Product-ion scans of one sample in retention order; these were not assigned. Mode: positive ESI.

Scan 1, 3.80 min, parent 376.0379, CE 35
307.930 100
308.979 5

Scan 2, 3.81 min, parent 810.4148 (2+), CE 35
308.260 5
665.842 14
666.561 13
679.764 55
680.482 50
722.400 13
723.048 13
727.686 10
736.292 100
737.025 85
787.885 19
788.588 10
793.161 12
794.027 6
994.367 8
1065.423 14
1066.492 7
1164.486 37
1165.524 17
1166.504 7
1221.485 15
1222.471 7

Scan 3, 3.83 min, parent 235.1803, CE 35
86.026 100
87.040 5

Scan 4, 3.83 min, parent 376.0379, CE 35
307.955 100
309.025 6

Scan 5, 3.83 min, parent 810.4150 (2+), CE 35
308.189 5
666.157 31
671.584 4
679.732 46
680.472 55
722.521 23
723.445 6
727.708 11
736.285 100
737.031 99
788.050 27
788.960 8
792.774 6
793.695 13
994.341 7
1065.499 16
1066.484 7
1164.485 34
1165.499 24
1166.519 6
1221.459 11
1222.472 12

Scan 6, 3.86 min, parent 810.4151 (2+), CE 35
308.174 4
665.886 13
666.542 11
679.728 46
680.542 41
722.485 13
723.123 10
727.661 7
728.436 4
736.328 100
737.048 77
788.068 27
792.692 4
793.550 12
994.413 6
1065.442 14
1066.510 5
1164.498 31
1165.538 19
1166.584 5
1221.486 14
1222.536 8

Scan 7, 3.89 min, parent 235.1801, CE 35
86.056 100
87.067 5

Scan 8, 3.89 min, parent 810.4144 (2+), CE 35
666.062 14
679.837 32
680.479 31
722.680 16
727.642 5
736.552 100
737.411 13
787.776 10
788.525 11
793.253 8
994.416 5
1065.431 10
1066.453 5
1164.436 21
1165.480 12
1166.458 4
1221.484 9
1222.499 6

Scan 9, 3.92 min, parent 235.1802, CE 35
86.023 100
87.142 5

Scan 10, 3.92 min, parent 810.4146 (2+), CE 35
666.098 13
666.924 3
679.859 31
680.582 24
722.597 12
727.760 5
736.570 100
737.441 14
788.119 14
788.949 4
793.088 5
793.936 5
994.402 4
1065.462 8
1066.467 4
1164.487 17
1165.489 10
1221.607 8
1222.543 5

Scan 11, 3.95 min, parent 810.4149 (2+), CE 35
308.239 5
665.819 14
666.573 11
679.828 58
680.571 40
722.594 22
723.409 5
727.623 8
736.334 100
737.052 78
787.858 15
788.476 15
793.142 11
794.051 5
994.351 8
1065.376 14
1066.458 8
1164.444 30
1165.502 17
1166.461 5
1221.506 16
1222.579 10

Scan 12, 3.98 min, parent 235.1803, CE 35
86.039 100
87.076 6

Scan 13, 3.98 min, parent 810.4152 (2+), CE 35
308.209 4
456.237 3
666.077 22
679.822 45
680.523 48
722.652 21
727.483 4
728.143 8
736.265 100
736.991 88
788.003 24
788.845 5
792.931 6
793.785 9
994.396 7
1065.358 13
1066.485 7
1164.468 33
1165.490 20
1166.495 6
1221.482 13
1222.544 9

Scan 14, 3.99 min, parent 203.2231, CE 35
72.012 13
98.050 8
112.113 59
115.077 46
129.103 45
132.125 100
186.171 77

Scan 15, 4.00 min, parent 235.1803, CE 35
86.040 100
87.113 5

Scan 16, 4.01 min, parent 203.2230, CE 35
72.018 14
98.027 9
112.092 65
113.110 5
115.075 48
116.139 4
129.105 43
130.027 3
132.144 100
138.129 6
186.190 72

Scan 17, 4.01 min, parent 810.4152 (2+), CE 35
308.287 4
665.856 15
666.565 13
680.099 88
681.074 10
722.639 23
723.532 4
727.542 4
728.366 5
736.365 100
737.053 86
788.063 25
788.943 6
793.484 18
994.390 6
1065.462 10
1066.418 8
1164.513 33
1165.518 18
1166.539 6
1221.492 15
1222.475 11

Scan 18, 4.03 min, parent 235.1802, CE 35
86.029 100
87.116 5

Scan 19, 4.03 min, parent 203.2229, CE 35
72.018 15
98.095 11
112.083 63
115.111 48
129.103 42
132.116 100
186.178 67

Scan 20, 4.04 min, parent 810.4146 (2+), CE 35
308.231 6
666.187 25
679.780 49
680.482 43
681.481 5
722.422 17
723.137 11
727.635 9
736.325 100
737.062 85
738.020 5
787.804 14
788.534 16
792.767 6
793.587 11
994.399 6
1065.369 13
1066.480 9
1164.526 29
1165.462 18
1221.519 16
1222.545 9

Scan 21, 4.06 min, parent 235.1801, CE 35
86.028 100
87.046 6

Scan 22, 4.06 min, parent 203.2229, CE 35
98.045 11
112.084 65
113.081 4
115.113 46
129.097 43
132.078 100
133.109 8
138.100 4
163.030 3
186.160 74
187.166 9

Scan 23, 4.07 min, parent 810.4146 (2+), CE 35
665.806 8
666.420 7
679.814 28
680.509 24
722.601 13
727.714 5
736.005 4
736.652 100
787.774 9
788.499 8
793.162 7
994.427 4
1065.356 7
1066.340 5
1164.535 18
1165.531 9
1221.521 8
1222.555 6

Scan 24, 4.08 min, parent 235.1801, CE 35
86.062 100
87.045 5

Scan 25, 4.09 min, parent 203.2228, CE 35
72.068 13
98.090 11
112.089 61
113.108 5
115.097 51
129.095 43
132.128 100
133.127 7
138.153 5
186.178 77
187.182 7

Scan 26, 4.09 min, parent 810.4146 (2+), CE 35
308.268 3
665.889 9
666.560 7
679.814 30
680.505 30
722.338 8
723.095 7
727.734 6
736.577 100
737.387 13
787.860 9
788.595 8
793.173 7
794.096 3
994.401 4
1065.435 8
1066.497 5
1164.476 20
1165.496 11
1166.586 3
1221.506 8
1222.528 4

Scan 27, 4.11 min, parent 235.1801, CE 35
86.061 100
87.122 5

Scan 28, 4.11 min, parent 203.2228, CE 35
72.057 14
98.093 10
112.090 64
115.113 49
129.105 43
130.141 3
132.174 100
138.174 4
186.174 73

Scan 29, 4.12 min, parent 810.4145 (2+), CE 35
665.902 8
666.506 7
679.789 32
680.520 30
722.441 9
723.152 7
727.665 6
736.547 100
737.450 16
788.107 19
792.707 3
793.594 6
994.363 4
1065.405 8
1066.415 5
1164.501 20
1165.482 11
1166.503 3
1221.527 10
1222.550 6

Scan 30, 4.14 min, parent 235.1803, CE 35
86.078 100
87.109 5

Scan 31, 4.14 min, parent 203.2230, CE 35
72.038 13
98.122 11
112.114 68
113.082 5
115.104 51
116.147 3
129.129 44
132.151 100
133.130 7
138.077 4
186.198 69
187.190 7

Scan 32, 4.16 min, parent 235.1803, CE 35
86.036 100
87.056 5

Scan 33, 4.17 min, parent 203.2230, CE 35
72.047 15
98.059 10
112.058 66
113.103 5
115.118 50
129.120 42
132.112 100
138.178 3
186.139 76

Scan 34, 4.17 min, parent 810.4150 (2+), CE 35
308.262 4
665.837 8
666.536 9
680.002 55
681.086 5
722.323 7
723.045 9
727.747 7
736.518 100
737.461 16
788.039 17
788.976 3
793.123 7
994.376 5
1065.481 8
1066.466 5
1164.491 20
1165.490 12
1166.523 4
1221.467 9
1222.514 7

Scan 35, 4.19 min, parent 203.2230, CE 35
72.025 14
98.040 11
112.060 63
115.093 52
116.136 4
129.115 49
132.096 100
133.167 8
186.192 73
187.212 9

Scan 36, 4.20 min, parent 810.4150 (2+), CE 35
308.260 4
665.846 14
666.566 11
680.006 83
680.899 11
722.655 21
727.625 7
736.349 100
737.146 74
788.047 25
789.032 5
793.154 10
793.958 5
994.284 5
995.324 4
1065.402 14
1066.449 7
1164.482 33
1165.481 18
1166.480 4
1221.526 12
1222.515 8

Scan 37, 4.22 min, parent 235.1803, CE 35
86.058 100
87.034 6

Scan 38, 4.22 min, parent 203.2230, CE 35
72.072 14
112.093 59
113.121 4
115.085 46
129.100 42
132.109 100
133.148 7
163.067 4
186.170 70
187.185 8

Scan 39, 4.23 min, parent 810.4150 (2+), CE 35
308.214 3
666.078 14
679.862 36
680.531 26
722.628 14
728.136 4
736.558 100
737.433 14
787.829 10
788.598 10
793.257 8
794.047 3
994.450 4
1065.435 9
1066.584 4
1164.499 21
1165.492 11
1166.436 4
1221.536 8
1222.507 6

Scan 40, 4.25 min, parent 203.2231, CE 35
72.040 14
98.082 10
112.084 65
113.140 4
115.105 48
116.153 3
129.081 46
130.072 3
132.138 100
133.098 7
138.076 5
162.969 4
186.198 76
187.213 8

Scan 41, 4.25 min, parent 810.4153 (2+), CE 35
456.265 4
665.846 14
666.561 13
679.778 48
680.487 47
722.372 15
723.091 12
727.611 8
736.307 100
737.014 85
788.063 24
788.952 7
792.859 5
793.568 9
994.523 7
1065.472 12
1066.388 6
1164.498 33
1165.525 16
1166.576 7
1221.459 13
1222.614 9

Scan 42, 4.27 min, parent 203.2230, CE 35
72.078 13
98.079 9
112.089 63
113.123 5
115.094 50
116.139 4
129.101 45
132.118 100
138.160 5
162.941 4
186.150 70

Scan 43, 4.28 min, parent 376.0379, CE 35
307.945 100
308.985 5

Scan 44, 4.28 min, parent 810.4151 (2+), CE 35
308.206 4
665.834 16
666.576 12
679.994 85
681.004 14
722.788 23
727.647 7
728.479 4
736.308 100
737.070 75
788.057 22
788.819 9
793.184 10
794.057 5
994.414 5
1065.499 14
1066.489 7
1164.456 26
1165.513 17
1166.626 6
1221.579 15
1222.550 7

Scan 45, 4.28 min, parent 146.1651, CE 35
58.060 4
72.047 60
75.029 25
112.081 19
129.103 100

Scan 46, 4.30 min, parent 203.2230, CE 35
72.057 12
98.029 11
112.076 63
115.083 50
116.120 3
129.125 46
132.148 100
138.100 6
163.025 5
186.191 71

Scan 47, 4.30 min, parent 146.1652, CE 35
58.065 4
72.047 67
75.033 26
104.052 3
112.077 21
129.103 100
130.171 5

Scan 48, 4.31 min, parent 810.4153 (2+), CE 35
665.982 15
679.939 51
722.646 11
728.107 3
736.461 100
787.821 13
788.469 3
792.873 6
793.585 7
801.652 5
994.433 4
1065.414 8
1164.447 24
1165.569 6
1221.423 12

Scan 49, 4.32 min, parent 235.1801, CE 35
85.992 100
87.067 6

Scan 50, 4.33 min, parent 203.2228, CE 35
72.013 14
98.037 11
112.073 67
113.155 5
115.090 50
129.129 48
132.154 100
133.168 7
138.131 8
163.081 5
186.167 75
187.231 7

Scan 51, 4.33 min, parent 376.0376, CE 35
308.008 100
308.994 5

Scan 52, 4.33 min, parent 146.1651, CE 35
57.984 4
72.049 63
75.078 25
104.015 3
112.094 20
129.110 100

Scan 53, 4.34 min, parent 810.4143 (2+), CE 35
665.965 16
679.831 46
680.471 9
722.501 13
735.859 4
736.488 100
787.970 19
792.820 4
793.463 6
801.677 6
994.389 6
1065.430 13
1164.493 26
1165.574 7
1221.525 12
1222.558 4

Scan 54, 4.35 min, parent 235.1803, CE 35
86.035 100
87.112 6

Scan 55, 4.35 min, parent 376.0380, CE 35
307.910 100
309.002 6

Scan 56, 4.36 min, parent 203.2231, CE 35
72.037 12
98.058 10
112.099 62
113.058 4
115.136 52
129.109 43
130.076 3
132.132 100
133.128 8
138.059 9
163.081 4
186.202 73
187.216 8

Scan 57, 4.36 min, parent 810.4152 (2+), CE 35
308.136 4
666.036 14
679.810 31
680.452 27
722.566 14
736.553 100
737.497 16
788.068 15
788.946 4
793.484 9
994.410 5
1065.438 7
1066.527 4
1164.422 21
1165.515 11
1166.538 3
1221.551 9
1222.535 6

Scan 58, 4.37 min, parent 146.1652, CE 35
58.077 4
72.035 58
75.046 25
112.061 18
129.101 100

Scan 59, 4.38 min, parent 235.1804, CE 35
86.066 100
87.110 5

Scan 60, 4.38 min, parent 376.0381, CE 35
307.962 100
308.953 7

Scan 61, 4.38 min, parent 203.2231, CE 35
72.011 14
93.101 3
98.102 9
112.091 65
113.111 5
115.106 50
129.052 47
130.149 4
132.145 100
133.120 8
163.070 4
186.183 76
187.217 8

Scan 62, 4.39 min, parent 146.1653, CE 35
58.024 5
72.053 64
75.038 27
104.060 5
112.083 22
129.107 100
130.162 6

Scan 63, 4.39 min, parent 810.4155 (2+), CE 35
665.811 11
666.438 3
679.895 57
722.475 13
727.655 4
736.463 100
787.970 18
792.777 3
793.505 7
801.782 5
994.360 5
1065.437 10
1164.531 25
1165.556 5
1221.526 12

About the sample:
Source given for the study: Cucurbita maxima
Acquired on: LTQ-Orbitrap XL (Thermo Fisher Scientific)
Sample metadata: treatment: raw; tissue: fruit; organism: Cucurbita maxima
Dataset: LC-MS analysis of boiled squash
